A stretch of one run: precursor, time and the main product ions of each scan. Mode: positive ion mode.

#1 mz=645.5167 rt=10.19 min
mz 193.082 intens 7
mz 200.113 intens 8
mz 211.104 intens 9
mz 217.188 intens 7
mz 223.152 intens 7
mz 223.176 intens 9
mz 227.070 intens 9
mz 242.934 intens 7
mz 247.208 intens 8
mz 263.163 intens 8
mz 281.240 intens 8
mz 286.147 intens 8
mz 311.207 intens 7
mz 311.295 intens 9
mz 312.331 intens 8
mz 319.231 intens 8
mz 321.234 intens 8
mz 333.280 intens 10
mz 334.230 intens 7
mz 335.322 intens 9
mz 341.296 intens 8
mz 375.313 intens 7
mz 403.244 intens 11
mz 444.855 intens 8
mz 473.101 intens 7
mz 531.430 intens 8
mz 576.369 intens 7
mz 597.500 intens 7
mz 601.532 intens 8
mz 603.400 intens 8
mz 604.491 intens 7
mz 625.504 intens 8
mz 642.384 intens 8
mz 643.287 intens 100
mz 643.359 intens 19
mz 643.509 intens 7

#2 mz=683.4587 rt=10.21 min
mz 186.087 intens 22
mz 226.955 intens 23
mz 274.147 intens 21
mz 283.166 intens 28
mz 295.870 intens 20
mz 313.271 intens 20
mz 322.171 intens 25
mz 323.859 intens 28
mz 347.252 intens 25
mz 415.265 intens 23
mz 419.208 intens 22
mz 420.872 intens 20
mz 459.211 intens 24
mz 479.233 intens 23
mz 491.328 intens 21
mz 517.399 intens 23
mz 551.261 intens 42
mz 555.300 intens 21
mz 560.259 intens 22
mz 590.462 intens 21
mz 593.329 intens 29
mz 595.313 intens 42
mz 601.281 intens 21
mz 614.338 intens 23
mz 615.466 intens 24
mz 643.290 intens 21
mz 644.289 intens 21
mz 665.528 intens 21
mz 667.995 intens 26
mz 669.394 intens 23
mz 680.399 intens 25
mz 680.598 intens 21
mz 680.910 intens 24
mz 681.330 intens 100
mz 681.436 intens 45
mz 681.573 intens 27

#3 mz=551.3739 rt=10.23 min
mz 108.079 intens 64
mz 115.054 intens 67
mz 156.083 intens 73
mz 188.098 intens 57
mz 229.080 intens 57
mz 245.010 intens 59
mz 254.139 intens 57
mz 266.257 intens 64
mz 271.156 intens 57
mz 299.075 intens 87
mz 299.316 intens 60
mz 305.149 intens 63
mz 376.879 intens 60
mz 397.228 intens 63
mz 399.114 intens 69
mz 417.235 intens 59
mz 418.931 intens 63
mz 461.285 intens 84
mz 464.526 intens 66
mz 481.278 intens 100
mz 481.902 intens 64
mz 482.264 intens 100
mz 482.675 intens 56
mz 512.404 intens 57
mz 520.331 intens 54
mz 521.798 intens 56
mz 530.682 intens 74
mz 534.255 intens 66
mz 537.001 intens 69
mz 540.325 intens 64
mz 547.412 intens 56
mz 548.390 intens 97
mz 548.861 intens 61
mz 549.278 intens 57
mz 549.492 intens 59
mz 549.873 intens 69

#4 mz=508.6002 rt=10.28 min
mz 129.985 intens 55
mz 148.910 intens 72
mz 158.968 intens 60
mz 171.065 intens 94
mz 175.113 intens 58
mz 183.027 intens 55
mz 186.989 intens 100
mz 226.948 intens 85
mz 227.952 intens 55
mz 232.129 intens 78
mz 256.292 intens 62
mz 257.268 intens 75
mz 265.961 intens 74
mz 270.315 intens 65
mz 270.940 intens 71
mz 303.115 intens 58
mz 321.792 intens 75
mz 329.690 intens 92
mz 388.853 intens 78
mz 436.484 intens 46
mz 437.245 intens 38
mz 451.816 intens 65
mz 471.109 intens 68
mz 477.783 intens 63
mz 489.287 intens 58
mz 499.860 intens 72
mz 506.099 intens 62
mz 506.341 intens 65
mz 506.545 intens 85

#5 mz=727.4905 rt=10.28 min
mz 157.074 intens 19
mz 158.963 intens 24
mz 194.129 intens 17
mz 205.084 intens 13
mz 226.956 intens 15
mz 252.986 intens 14
mz 292.865 intens 14
mz 319.110 intens 12
mz 357.189 intens 15
mz 422.359 intens 13
mz 465.324 intens 13
mz 471.254 intens 18
mz 524.841 intens 20
mz 529.354 intens 17
mz 539.237 intens 14
mz 559.429 intens 24
mz 563.797 intens 14
mz 568.157 intens 13
mz 586.297 intens 16
mz 586.773 intens 16
mz 595.026 intens 15
mz 612.260 intens 17
mz 647.878 intens 16
mz 657.302 intens 100
mz 658.053 intens 16
mz 658.308 intens 55
mz 659.248 intens 16
mz 659.313 intens 20
mz 679.289 intens 23
mz 680.292 intens 15
mz 685.268 intens 13
mz 690.445 intens 13
mz 723.948 intens 13
mz 725.244 intens 13
mz 725.417 intens 13
mz 725.544 intens 21

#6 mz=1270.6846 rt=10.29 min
mz 634.314 intens 7
mz 635.321 intens 100
mz 636.326 intens 40
mz 637.325 intens 13
mz 638.333 intens 4
mz 657.304 intens 6

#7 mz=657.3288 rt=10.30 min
mz 95.082 intens 23
mz 227.946 intens 21
mz 273.182 intens 19
mz 309.184 intens 19
mz 315.236 intens 19
mz 331.268 intens 20
mz 403.328 intens 25
mz 424.284 intens 20
mz 430.900 intens 22
mz 448.960 intens 20
mz 450.315 intens 22
mz 451.308 intens 21
mz 469.199 intens 27
mz 501.694 intens 20
mz 510.190 intens 19
mz 512.228 intens 20
mz 529.372 intens 22
mz 538.222 intens 20
mz 539.235 intens 100
mz 540.241 intens 28
mz 543.795 intens 22
mz 584.303 intens 30
mz 585.279 intens 81
mz 586.282 intens 25
mz 587.139 intens 21
mz 587.301 intens 40
mz 587.487 intens 21
mz 589.292 intens 21
mz 589.480 intens 22
mz 609.506 intens 21
mz 625.413 intens 24
mz 641.067 intens 21
mz 653.418 intens 19
mz 655.361 intens 20
mz 655.434 intens 20
mz 655.763 intens 23

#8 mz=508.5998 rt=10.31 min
mz 99.003 intens 47
mz 142.057 intens 45
mz 172.863 intens 39
mz 174.093 intens 40
mz 207.104 intens 41
mz 215.093 intens 69
mz 217.111 intens 42
mz 226.952 intens 40
mz 227.952 intens 45
mz 238.150 intens 40
mz 270.321 intens 42
mz 271.314 intens 55
mz 276.875 intens 44
mz 297.141 intens 36
mz 371.159 intens 90
mz 374.883 intens 46
mz 374.931 intens 43
mz 415.780 intens 43
mz 441.762 intens 41
mz 442.306 intens 38
mz 443.927 intens 40
mz 463.383 intens 36
mz 472.914 intens 36
mz 473.793 intens 45
mz 477.965 intens 44
mz 489.229 intens 36
mz 505.302 intens 44
mz 505.351 intens 100
mz 505.544 intens 36
mz 506.347 intens 48
mz 506.386 intens 42
mz 506.553 intens 74

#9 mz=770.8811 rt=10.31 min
mz 150.122 intens 17
mz 158.964 intens 16
mz 179.178 intens 16
mz 226.949 intens 100
mz 227.964 intens 32
mz 256.968 intens 25
mz 269.230 intens 16
mz 285.256 intens 17
mz 297.964 intens 16
mz 302.977 intens 19
mz 347.140 intens 19
mz 362.924 intens 25
mz 367.206 intens 18
mz 383.281 intens 20
mz 407.266 intens 18
mz 414.863 intens 16
mz 430.916 intens 63
mz 453.412 intens 17
mz 467.383 intens 17
mz 485.359 intens 16
mz 498.898 intens 47
mz 505.280 intens 16
mz 547.216 intens 15
mz 566.892 intens 31
mz 580.825 intens 15
mz 609.152 intens 17
mz 634.872 intens 57
mz 657.292 intens 22
mz 713.964 intens 18
mz 715.497 intens 16
mz 716.476 intens 25
mz 737.693 intens 17
mz 766.553 intens 15
mz 767.687 intens 15
mz 767.775 intens 19
mz 769.373 intens 19

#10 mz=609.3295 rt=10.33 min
mz 103.983 intens 25
mz 135.005 intens 24
mz 237.150 intens 24
mz 243.941 intens 24
mz 265.957 intens 29
mz 270.980 intens 38
mz 273.189 intens 33
mz 291.181 intens 25
mz 401.935 intens 42
mz 406.849 intens 25
mz 408.233 intens 34
mz 430.921 intens 47
mz 449.235 intens 51
mz 452.321 intens 24
mz 474.953 intens 26
mz 476.221 intens 81
mz 477.218 intens 47
mz 490.236 intens 25
mz 503.243 intens 25
mz 504.249 intens 35
mz 520.422 intens 26
mz 543.573 intens 27
mz 549.286 intens 100
mz 550.285 intens 27
mz 551.271 intens 27
mz 563.270 intens 24
mz 576.412 intens 26
mz 577.277 intens 91
mz 578.288 intens 85
mz 579.281 intens 30
mz 581.300 intens 32
mz 605.430 intens 27
mz 606.271 intens 28
mz 606.371 intens 25
mz 606.410 intens 35
mz 607.401 intens 27

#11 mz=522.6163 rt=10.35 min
mz 122.095 intens 40
mz 147.078 intens 43
mz 184.886 intens 100
mz 188.104 intens 70
mz 221.139 intens 44
mz 226.953 intens 41
mz 240.234 intens 55
mz 242.277 intens 45
mz 243.117 intens 62
mz 243.155 intens 68
mz 252.871 intens 43
mz 256.178 intens 52
mz 268.317 intens 49
mz 270.315 intens 56
mz 271.324 intens 41
mz 298.673 intens 46
mz 317.176 intens 44
mz 387.031 intens 53
mz 388.854 intens 48
mz 435.017 intens 45
mz 439.153 intens 45
mz 439.357 intens 47
mz 443.312 intens 59
mz 446.326 intens 48
mz 453.243 intens 51
mz 453.334 intens 48
mz 455.273 intens 43
mz 456.452 intens 43
mz 479.299 intens 56
mz 481.270 intens 43
mz 485.795 intens 45
mz 488.329 intens 43
mz 507.410 intens 51
mz 519.298 intens 47
mz 519.493 intens 51
mz 519.865 intens 71

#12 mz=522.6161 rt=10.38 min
mz 113.097 intens 61
mz 184.914 intens 54
mz 199.085 intens 58
mz 221.139 intens 51
mz 226.114 intens 64
mz 226.962 intens 66
mz 239.147 intens 65
mz 241.108 intens 51
mz 249.146 intens 47
mz 254.289 intens 47
mz 270.314 intens 77
mz 271.318 intens 82
mz 289.202 intens 53
mz 312.286 intens 54
mz 320.867 intens 47
mz 353.229 intens 58
mz 383.839 intens 50
mz 405.855 intens 49
mz 453.325 intens 51
mz 454.329 intens 49
mz 464.519 intens 50
mz 465.536 intens 49
mz 479.390 intens 62
mz 480.524 intens 65
mz 485.295 intens 54
mz 487.300 intens 59
mz 490.315 intens 71
mz 499.959 intens 47
mz 505.304 intens 53
mz 516.440 intens 47
mz 517.151 intens 50
mz 518.328 intens 61
mz 519.336 intens 100
mz 519.833 intens 62
mz 520.339 intens 49
mz 520.787 intens 56

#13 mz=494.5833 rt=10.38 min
mz 151.141 intens 23
mz 158.965 intens 68
mz 165.126 intens 34
mz 219.137 intens 22
mz 223.215 intens 27
mz 226.088 intens 21
mz 226.953 intens 100
mz 270.319 intens 21
mz 287.138 intens 23
mz 294.943 intens 22
mz 301.137 intens 25
mz 319.146 intens 28
mz 327.227 intens 36
mz 338.321 intens 22
mz 347.289 intens 26
mz 356.927 intens 24
mz 395.225 intens 23
mz 409.213 intens 22
mz 409.797 intens 25
mz 410.204 intens 34
mz 422.336 intens 23
mz 424.141 intens 23
mz 428.377 intens 27
mz 439.270 intens 23
mz 447.243 intens 22
mz 457.127 intens 25
mz 463.271 intens 31
mz 463.768 intens 29
mz 471.789 intens 23
mz 472.777 intens 24
mz 479.551 intens 27
mz 491.305 intens 29
mz 492.293 intens 45
mz 492.436 intens 23
mz 492.511 intens 22
mz 492.546 intens 50

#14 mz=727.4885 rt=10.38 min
mz 136.116 intens 37
mz 158.964 intens 30
mz 173.065 intens 37
mz 174.952 intens 28
mz 175.037 intens 29
mz 220.943 intens 33
mz 226.953 intens 100
mz 252.876 intens 53
mz 252.977 intens 42
mz 260.881 intens 28
mz 275.183 intens 30
mz 283.263 intens 31
mz 294.940 intens 40
mz 300.195 intens 29
mz 313.222 intens 31
mz 331.185 intens 37
mz 340.047 intens 31
mz 361.075 intens 28
mz 362.918 intens 33
mz 362.949 intens 31
mz 394.323 intens 31
mz 430.918 intens 29
mz 438.319 intens 29
mz 488.320 intens 37
mz 491.200 intens 33
mz 531.376 intens 38
mz 592.835 intens 31
mz 612.907 intens 28
mz 615.131 intens 28
mz 615.432 intens 28
mz 657.371 intens 34
mz 661.549 intens 28
mz 685.443 intens 45
mz 686.440 intens 28
mz 725.467 intens 73
mz 725.508 intens 42

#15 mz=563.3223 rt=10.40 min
mz 158.963 intens 13
mz 226.952 intens 14
mz 294.939 intens 12
mz 362.928 intens 24
mz 419.226 intens 8
mz 420.226 intens 11
mz 430.911 intens 14
mz 433.206 intens 21
mz 434.243 intens 9
mz 435.253 intens 24
mz 436.259 intens 16
mz 447.217 intens 27
mz 448.217 intens 24
mz 461.237 intens 24
mz 462.241 intens 17
mz 474.239 intens 13
mz 488.209 intens 9
mz 489.262 intens 14
mz 490.271 intens 8
mz 505.255 intens 15
mz 506.236 intens 9
mz 507.270 intens 22
mz 508.281 intens 15
mz 517.257 intens 17
mz 518.265 intens 11
mz 519.257 intens 8
mz 533.253 intens 23
mz 534.258 intens 23
mz 535.273 intens 55
mz 536.307 intens 27
mz 537.271 intens 7
mz 537.311 intens 9
mz 548.285 intens 13
mz 561.288 intens 100
mz 561.394 intens 15
mz 561.459 intens 9

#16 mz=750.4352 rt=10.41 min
mz 226.949 intens 4
mz 264.128 intens 4
mz 683.441 intens 7
mz 687.321 intens 9
mz 693.353 intens 7
mz 709.378 intens 100
mz 710.382 intens 49
mz 711.376 intens 49
mz 712.385 intens 23
mz 713.387 intens 9
mz 713.459 intens 5
mz 746.847 intens 4

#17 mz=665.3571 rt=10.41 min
mz 81.017 intens 10
mz 125.092 intens 9
mz 158.963 intens 21
mz 202.225 intens 10
mz 226.949 intens 13
mz 252.872 intens 8
mz 253.886 intens 9
mz 283.261 intens 19
mz 311.293 intens 17
mz 312.236 intens 9
mz 399.190 intens 8
mz 407.391 intens 10
mz 431.930 intens 10
mz 447.208 intens 8
mz 455.338 intens 8
mz 473.243 intens 14
mz 485.243 intens 10
mz 486.209 intens 16
mz 499.206 intens 12
mz 500.225 intens 9
mz 503.244 intens 17
mz 533.257 intens 8
mz 549.289 intens 12
mz 559.268 intens 100
mz 560.271 intens 41
mz 560.428 intens 8
mz 577.280 intens 27
mz 579.297 intens 10
mz 587.260 intens 20
mz 588.271 intens 15
mz 589.249 intens 8
mz 633.305 intens 37
mz 634.315 intens 24
mz 662.433 intens 8
mz 662.758 intens 10
mz 663.394 intens 9

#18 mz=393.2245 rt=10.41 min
mz 105.071 intens 49
mz 123.942 intens 47
mz 149.022 intens 43
mz 149.099 intens 79
mz 161.129 intens 29
mz 191.028 intens 53
mz 226.944 intens 27
mz 267.115 intens 48
mz 277.740 intens 43
mz 303.257 intens 42
mz 329.249 intens 56
mz 350.288 intens 44
mz 390.370 intens 33
mz 391.287 intens 40
mz 391.321 intens 100
mz 391.360 intens 30

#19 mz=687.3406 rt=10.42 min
mz 156.081 intens 18
mz 173.031 intens 15
mz 205.122 intens 17
mz 260.126 intens 17
mz 309.153 intens 16
mz 347.170 intens 15
mz 480.567 intens 18
mz 509.197 intens 57
mz 541.221 intens 61
mz 542.219 intens 19
mz 555.236 intens 54
mz 556.245 intens 63
mz 557.241 intens 28
mz 559.274 intens 16
mz 570.265 intens 18
mz 581.251 intens 16
mz 585.290 intens 24
mz 589.293 intens 17
mz 595.478 intens 17
mz 599.263 intens 18
mz 600.264 intens 32
mz 601.274 intens 25
mz 610.258 intens 18
mz 611.266 intens 17
mz 612.305 intens 16
mz 613.276 intens 17
mz 642.286 intens 31
mz 654.302 intens 17
mz 655.291 intens 19
mz 656.297 intens 100
mz 657.303 intens 78
mz 658.307 intens 22
mz 658.432 intens 18
mz 683.430 intens 47
mz 684.439 intens 35
mz 685.447 intens 26

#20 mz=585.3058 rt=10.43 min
mz 186.084 intens 65
mz 226.953 intens 53
mz 230.078 intens 54
mz 233.007 intens 42
mz 234.132 intens 49
mz 258.153 intens 46
mz 272.942 intens 49
mz 273.054 intens 52
mz 311.936 intens 52
mz 379.829 intens 47
mz 379.903 intens 41
mz 430.918 intens 51
mz 447.903 intens 49
mz 455.211 intens 58
mz 459.539 intens 42
mz 464.518 intens 60
mz 513.279 intens 45
mz 521.349 intens 51
mz 538.020 intens 68
mz 544.980 intens 41
mz 557.314 intens 54
mz 582.366 intens 48
mz 582.417 intens 59
mz 582.914 intens 66
mz 583.267 intens 40
mz 583.352 intens 100
mz 583.664 intens 58

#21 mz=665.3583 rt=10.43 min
mz 241.191 intens 16
mz 268.264 intens 16
mz 271.330 intens 17
mz 283.265 intens 34
mz 308.192 intens 18
mz 311.292 intens 25
mz 404.264 intens 21
mz 415.245 intens 19
mz 428.307 intens 24
mz 459.292 intens 16
mz 460.232 intens 24
mz 461.230 intens 16
mz 473.245 intens 16
mz 486.208 intens 24
mz 513.229 intens 16
mz 534.265 intens 24
mz 549.287 intens 26
mz 550.283 intens 18
mz 559.268 intens 100
mz 560.271 intens 75
mz 560.965 intens 22
mz 561.291 intens 41
mz 566.929 intens 16
mz 577.278 intens 27
mz 578.292 intens 23
mz 587.263 intens 38
mz 588.270 intens 22
mz 589.264 intens 16
mz 630.921 intens 16
mz 633.308 intens 33
mz 634.307 intens 34
mz 648.421 intens 18
mz 661.526 intens 18
mz 662.749 intens 17
mz 663.415 intens 20
mz 663.458 intens 38

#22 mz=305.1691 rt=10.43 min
mz 145.124 intens 42
mz 156.817 intens 46
mz 158.968 intens 45
mz 195.153 intens 47
mz 216.815 intens 41
mz 218.925 intens 48
mz 303.102 intens 100
mz 303.148 intens 77
mz 303.188 intens 37

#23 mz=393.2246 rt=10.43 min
mz 109.101 intens 39
mz 132.985 intens 38
mz 147.116 intens 40
mz 149.021 intens 100
mz 150.032 intens 38
mz 158.960 intens 31
mz 172.110 intens 42
mz 201.038 intens 44
mz 201.077 intens 30
mz 221.109 intens 39
mz 267.170 intens 30
mz 275.117 intens 42
mz 293.175 intens 37
mz 375.155 intens 30
mz 391.185 intens 55
mz 391.272 intens 45
mz 391.335 intens 42

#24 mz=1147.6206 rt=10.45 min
mz 221.974 intens 5
mz 226.946 intens 9
mz 227.952 intens 5
mz 257.070 intens 5
mz 294.946 intens 5
mz 317.906 intens 4
mz 326.867 intens 5
mz 339.137 intens 5
mz 347.307 intens 6
mz 388.853 intens 5
mz 402.470 intens 5
mz 430.914 intens 4
mz 504.212 intens 4
mz 536.793 intens 5
mz 540.867 intens 7
mz 577.746 intens 4
mz 583.866 intens 7
mz 584.284 intens 5
mz 585.284 intens 100
mz 585.468 intens 5
mz 586.288 intens 53
mz 586.459 intens 5
mz 587.293 intens 14
mz 589.447 intens 5
mz 624.141 intens 4
mz 635.292 intens 4
mz 657.298 intens 9
mz 703.892 intens 4
mz 743.277 intens 4
mz 745.878 intens 4
mz 811.769 intens 4
mz 839.835 intens 4
mz 874.800 intens 5
mz 1083.314 intens 4
mz 1099.177 intens 5
mz 1123.811 intens 6

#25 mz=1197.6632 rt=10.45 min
mz 158.973 intens 5
mz 226.950 intens 14
mz 227.955 intens 5
mz 321.874 intens 4
mz 345.907 intens 5
mz 362.929 intens 10
mz 416.458 intens 5
mz 430.918 intens 9
mz 432.928 intens 5
mz 442.876 intens 5
mz 463.335 intens 5
mz 470.922 intens 5
mz 474.110 intens 5
mz 498.904 intens 7
mz 562.168 intens 5
mz 562.291 intens 8
mz 563.303 intens 100
mz 564.304 intens 41
mz 565.307 intens 13
mz 585.286 intens 11
mz 586.293 intens 5
mz 589.264 intens 4
mz 608.280 intens 5
mz 615.510 intens 4
mz 634.322 intens 6
mz 634.882 intens 8
mz 635.326 intens 69
mz 636.323 intens 37
mz 636.748 intens 5
mz 637.328 intens 19
mz 649.881 intens 4
mz 657.298 intens 8
mz 658.326 intens 5
mz 673.293 intens 5
mz 926.467 intens 5
mz 1065.246 intens 5

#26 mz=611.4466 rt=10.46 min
mz 107.088 intens 42
mz 160.969 intens 65
mz 174.132 intens 57
mz 226.951 intens 100
mz 227.193 intens 45
mz 241.197 intens 50
mz 242.088 intens 47
mz 243.182 intens 50
mz 269.870 intens 50
mz 271.993 intens 81
mz 283.261 intens 49
mz 310.291 intens 59
mz 347.916 intens 53
mz 358.223 intens 47
mz 362.964 intens 41
mz 383.320 intens 45
mz 389.858 intens 63
mz 441.290 intens 42
mz 472.888 intens 31
mz 474.935 intens 44
mz 476.944 intens 41
mz 530.660 intens 47
mz 531.443 intens 37
mz 538.232 intens 47
mz 539.244 intens 71
mz 543.008 intens 50
mz 551.368 intens 42
mz 563.300 intens 77
mz 580.855 intens 51
mz 585.300 intens 42
mz 591.687 intens 63
mz 608.269 intens 98
mz 608.379 intens 35
mz 609.094 intens 57
mz 609.305 intens 72
mz 609.397 intens 90

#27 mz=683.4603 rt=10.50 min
mz 161.138 intens 15
mz 199.132 intens 16
mz 229.191 intens 20
mz 248.113 intens 17
mz 255.117 intens 16
mz 260.887 intens 15
mz 269.105 intens 17
mz 297.283 intens 15
mz 345.037 intens 19
mz 373.902 intens 19
mz 385.200 intens 20
mz 461.323 intens 15
mz 465.220 intens 38
mz 475.940 intens 15
mz 480.239 intens 23
mz 491.208 intens 18
mz 503.239 intens 28
mz 504.232 intens 21
mz 542.229 intens 29
mz 549.295 intens 29
mz 583.259 intens 23
mz 593.272 intens 100
mz 594.275 intens 26
mz 595.298 intens 24
mz 597.338 intens 15
mz 611.920 intens 15
mz 613.347 intens 17
mz 614.345 intens 15
mz 638.762 intens 16
mz 642.271 intens 30
mz 643.304 intens 21
mz 659.321 intens 15
mz 668.045 intens 19
mz 680.498 intens 19
mz 681.328 intens 51
mz 681.456 intens 20

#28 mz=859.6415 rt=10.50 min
mz 226.949 intens 18
mz 244.973 intens 5
mz 315.159 intens 7
mz 323.125 intens 5
mz 430.919 intens 5
mz 441.299 intens 100
mz 442.302 intens 17
mz 443.301 intens 5
mz 587.460 intens 4
mz 647.123 intens 4
mz 657.491 intens 4
mz 675.147 intens 4
mz 702.703 intens 4
mz 749.549 intens 5
mz 787.899 intens 5
mz 813.531 intens 5
mz 856.580 intens 6

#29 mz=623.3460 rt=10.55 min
mz 136.113 intens 16
mz 140.086 intens 24
mz 153.070 intens 19
mz 158.964 intens 18
mz 213.950 intens 15
mz 226.953 intens 21
mz 270.980 intens 18
mz 349.209 intens 20
mz 380.904 intens 17
mz 387.888 intens 20
mz 420.874 intens 34
mz 421.085 intens 21
mz 421.235 intens 16
mz 422.250 intens 20
mz 449.226 intens 18
mz 452.222 intens 17
mz 463.207 intens 16
mz 469.242 intens 15
mz 472.907 intens 17
mz 476.217 intens 34
mz 477.229 intens 33
mz 477.292 intens 20
mz 490.241 intens 17
mz 491.310 intens 17
mz 505.263 intens 21
mz 520.572 intens 17
mz 549.284 intens 37
mz 550.284 intens 46
mz 577.280 intens 100
mz 578.292 intens 41
mz 595.322 intens 26
mz 596.315 intens 17
mz 619.447 intens 21
mz 621.206 intens 17
mz 621.409 intens 25
mz 621.457 intens 23

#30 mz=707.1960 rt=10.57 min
mz 158.968 intens 43
mz 201.132 intens 38
mz 217.165 intens 41
mz 223.070 intens 42
mz 225.065 intens 43
mz 226.952 intens 99
mz 265.969 intens 56
mz 284.229 intens 40
mz 285.169 intens 45
mz 286.000 intens 41
mz 291.226 intens 40
mz 293.185 intens 47
mz 300.963 intens 42
mz 327.353 intens 51
mz 361.014 intens 40
mz 369.809 intens 44
mz 374.092 intens 43
mz 407.279 intens 54
mz 420.326 intens 39
mz 430.916 intens 76
mz 431.088 intens 39
mz 434.682 intens 39
mz 441.295 intens 39
mz 527.237 intens 49
mz 542.605 intens 44
mz 544.282 intens 42
mz 634.882 intens 43
mz 637.470 intens 55
mz 638.829 intens 49
mz 640.379 intens 42
mz 643.283 intens 43
mz 663.503 intens 46
mz 673.882 intens 61
mz 678.462 intens 43
mz 705.335 intens 54
mz 705.495 intens 100

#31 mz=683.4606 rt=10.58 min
mz 109.104 intens 12
mz 122.925 intens 11
mz 128.955 intens 12
mz 146.104 intens 14
mz 161.133 intens 12
mz 173.083 intens 14
mz 200.170 intens 12
mz 226.950 intens 20
mz 230.109 intens 14
mz 263.130 intens 16
mz 331.188 intens 12
mz 343.071 intens 12
mz 352.250 intens 12
mz 356.934 intens 14
mz 362.934 intens 12
mz 456.865 intens 13
mz 465.232 intens 31
mz 466.230 intens 14
mz 480.258 intens 19
mz 503.247 intens 21
mz 504.240 intens 13
mz 516.422 intens 12
mz 527.207 intens 22
mz 528.220 intens 12
mz 537.213 intens 12
mz 549.290 intens 38
mz 576.290 intens 13
mz 580.347 intens 13
mz 593.277 intens 39
mz 594.276 intens 27
mz 595.285 intens 32
mz 603.279 intens 15
mz 639.372 intens 12
mz 681.329 intens 100
mz 681.427 intens 16
mz 681.654 intens 13

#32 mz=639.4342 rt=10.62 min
mz 105.071 intens 48
mz 125.094 intens 63
mz 135.089 intens 59
mz 160.976 intens 72
mz 179.178 intens 54
mz 184.070 intens 52
mz 213.145 intens 48
mz 225.115 intens 67
mz 226.959 intens 88
mz 255.245 intens 51
mz 269.155 intens 54
mz 283.263 intens 100
mz 287.127 intens 63
mz 298.250 intens 52
mz 300.957 intens 57
mz 312.299 intens 54
mz 347.166 intens 54
mz 363.008 intens 54
mz 363.915 intens 53
mz 364.918 intens 57
mz 371.169 intens 57
mz 384.255 intens 58
mz 401.930 intens 58
mz 419.220 intens 48
mz 437.190 intens 48
mz 441.300 intens 52
mz 488.785 intens 64
mz 520.590 intens 53
mz 569.321 intens 99
mz 571.482 intens 62
mz 572.417 intens 56
mz 602.359 intens 48
mz 618.520 intens 59
mz 636.510 intens 69
mz 637.325 intens 54
mz 637.470 intens 75

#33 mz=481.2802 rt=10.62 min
mz 95.082 intens 5
mz 123.009 intens 4
mz 187.918 intens 5
mz 213.005 intens 5
mz 223.135 intens 5
mz 226.953 intens 5
mz 227.129 intens 7
mz 233.198 intens 6
mz 243.114 intens 4
mz 283.186 intens 6
mz 311.927 intens 5
mz 315.162 intens 4
mz 319.141 intens 6
mz 410.844 intens 5
mz 414.272 intens 6
mz 420.305 intens 5
mz 437.365 intens 5
mz 441.297 intens 100
mz 442.300 intens 37
mz 442.447 intens 5
mz 443.351 intens 5
mz 465.338 intens 4
mz 478.360 intens 6
mz 478.762 intens 5
mz 479.228 intens 9
mz 479.358 intens 6
mz 479.428 intens 4

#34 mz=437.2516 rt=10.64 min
mz 109.099 intens 43
mz 120.984 intens 51
mz 150.024 intens 45
mz 158.964 intens 62
mz 162.997 intens 54
mz 168.958 intens 44
mz 173.112 intens 49
mz 184.889 intens 38
mz 203.185 intens 48
mz 253.877 intens 56
mz 284.295 intens 43
mz 300.986 intens 65
mz 301.137 intens 57
mz 305.319 intens 50
mz 315.156 intens 48
mz 320.868 intens 56
mz 351.144 intens 46
mz 357.159 intens 49
mz 362.694 intens 52
mz 368.271 intens 43
mz 369.154 intens 58
mz 371.167 intens 88
mz 375.279 intens 46
mz 381.242 intens 62
mz 434.221 intens 49
mz 434.287 intens 92
mz 435.140 intens 52
mz 435.183 intens 65
mz 435.227 intens 44
mz 435.289 intens 100
mz 435.348 intens 63

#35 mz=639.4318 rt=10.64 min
mz 129.989 intens 42
mz 153.163 intens 29
mz 155.105 intens 31
mz 165.011 intens 30
mz 192.066 intens 33
mz 203.074 intens 30
mz 204.063 intens 35
mz 217.196 intens 33
mz 226.952 intens 78
mz 243.940 intens 33
mz 263.239 intens 29
mz 265.968 intens 33
mz 270.308 intens 34
mz 270.979 intens 34
mz 281.240 intens 29
mz 283.260 intens 42
mz 284.276 intens 29
mz 285.246 intens 33
mz 298.267 intens 40
mz 311.295 intens 78
mz 312.283 intens 36
mz 327.183 intens 29
mz 337.929 intens 32
mz 367.295 intens 35
mz 375.201 intens 48
mz 441.294 intens 33
mz 443.307 intens 36
mz 463.373 intens 29
mz 489.815 intens 36
mz 563.456 intens 35
mz 569.311 intens 100
mz 571.249 intens 29
mz 573.329 intens 35
mz 636.319 intens 32
mz 636.512 intens 36
mz 637.440 intens 48

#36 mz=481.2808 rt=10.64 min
mz 216.104 intens 7
mz 226.947 intens 6
mz 228.141 intens 5
mz 229.264 intens 6
mz 239.131 intens 5
mz 242.292 intens 5
mz 261.125 intens 5
mz 267.108 intens 5
mz 271.281 intens 9
mz 283.172 intens 5
mz 292.814 intens 5
mz 315.165 intens 7
mz 329.296 intens 5
mz 342.274 intens 6
mz 345.248 intens 7
mz 357.201 intens 5
mz 359.121 intens 6
mz 419.265 intens 6
mz 423.243 intens 5
mz 440.291 intens 5
mz 441.206 intens 5
mz 441.297 intens 100
mz 442.300 intens 26
mz 443.300 intens 5
mz 443.349 intens 6
mz 445.358 intens 5
mz 461.670 intens 5
mz 465.323 intens 5
mz 467.361 intens 6
mz 478.305 intens 5
mz 478.453 intens 5
mz 479.208 intens 5
mz 479.254 intens 6

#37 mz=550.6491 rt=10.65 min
mz 129.989 intens 44
mz 130.158 intens 30
mz 132.983 intens 30
mz 156.066 intens 41
mz 186.098 intens 46
mz 189.091 intens 37
mz 193.079 intens 40
mz 210.114 intens 37
mz 235.034 intens 30
mz 242.147 intens 35
mz 254.289 intens 40
mz 265.965 intens 30
mz 280.206 intens 34
mz 281.136 intens 39
mz 285.303 intens 42
mz 305.059 intens 35
mz 320.134 intens 32
mz 323.246 intens 38
mz 333.208 intens 46
mz 337.132 intens 36
mz 369.169 intens 32
mz 429.336 intens 33
mz 461.815 intens 35
mz 464.546 intens 33
mz 469.924 intens 35
mz 481.260 intens 100
mz 481.374 intens 43
mz 483.279 intens 33
mz 505.123 intens 30
mz 507.337 intens 64
mz 520.299 intens 36
mz 531.411 intens 45
mz 548.292 intens 36

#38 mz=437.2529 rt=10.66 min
mz 149.019 intens 49
mz 156.070 intens 39
mz 165.021 intens 37
mz 184.878 intens 59
mz 226.955 intens 51
mz 251.138 intens 40
mz 252.874 intens 65
mz 268.121 intens 55
mz 300.184 intens 41
mz 301.219 intens 40
mz 317.207 intens 39
mz 320.871 intens 100
mz 339.811 intens 37
mz 352.092 intens 61
mz 371.217 intens 44
mz 394.329 intens 35
mz 394.797 intens 56
mz 399.250 intens 44
mz 434.199 intens 40
mz 434.249 intens 53
mz 434.286 intens 83
mz 435.236 intens 45
mz 435.283 intens 30

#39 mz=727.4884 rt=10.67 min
mz 158.965 intens 47
mz 184.887 intens 39
mz 185.889 intens 52
mz 226.950 intens 46
mz 252.909 intens 45
mz 256.152 intens 35
mz 265.964 intens 32
mz 305.163 intens 36
mz 322.092 intens 37
mz 395.069 intens 34
mz 399.047 intens 38
mz 406.070 intens 34
mz 441.302 intens 34
mz 489.361 intens 64
mz 491.344 intens 32
mz 530.370 intens 37
mz 531.879 intens 34
mz 532.361 intens 65
mz 549.887 intens 35
mz 558.389 intens 34
mz 559.248 intens 52
mz 559.378 intens 36
mz 586.411 intens 39
mz 592.808 intens 33
mz 594.938 intens 34
mz 599.505 intens 34
mz 631.460 intens 39
mz 657.374 intens 37
mz 670.042 intens 34
mz 683.435 intens 56
mz 685.436 intens 100
mz 685.497 intens 36
mz 686.432 intens 62
mz 723.631 intens 34
mz 724.386 intens 45
mz 725.431 intens 65

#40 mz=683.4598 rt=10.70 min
mz 117.087 intens 34
mz 122.099 intens 41
mz 158.962 intens 73
mz 209.119 intens 48
mz 226.954 intens 37
mz 228.030 intens 69
mz 238.909 intens 44
mz 252.878 intens 37
mz 265.176 intens 45
mz 269.210 intens 36
mz 289.150 intens 44
mz 304.975 intens 34
mz 333.186 intens 45
mz 339.210 intens 40
mz 399.178 intens 42
mz 405.164 intens 34
mz 422.044 intens 38
mz 442.875 intens 39
mz 534.415 intens 34
mz 543.294 intens 34
mz 548.287 intens 40
mz 583.427 intens 39
mz 612.511 intens 34
mz 613.333 intens 75
mz 615.499 intens 44
mz 621.413 intens 43
mz 641.309 intens 41
mz 649.306 intens 49
mz 652.408 intens 45
mz 662.532 intens 43
mz 680.562 intens 37
mz 681.335 intens 49
mz 681.373 intens 100
mz 681.431 intens 39
mz 681.478 intens 73
mz 681.885 intens 36

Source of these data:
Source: Cyanobacteria
Instrument: maXis
Preparation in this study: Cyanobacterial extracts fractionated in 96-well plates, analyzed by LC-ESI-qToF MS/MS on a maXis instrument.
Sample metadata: method: LC-ESI-qToF MS/MS, maXis
Data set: Cyanobacteria
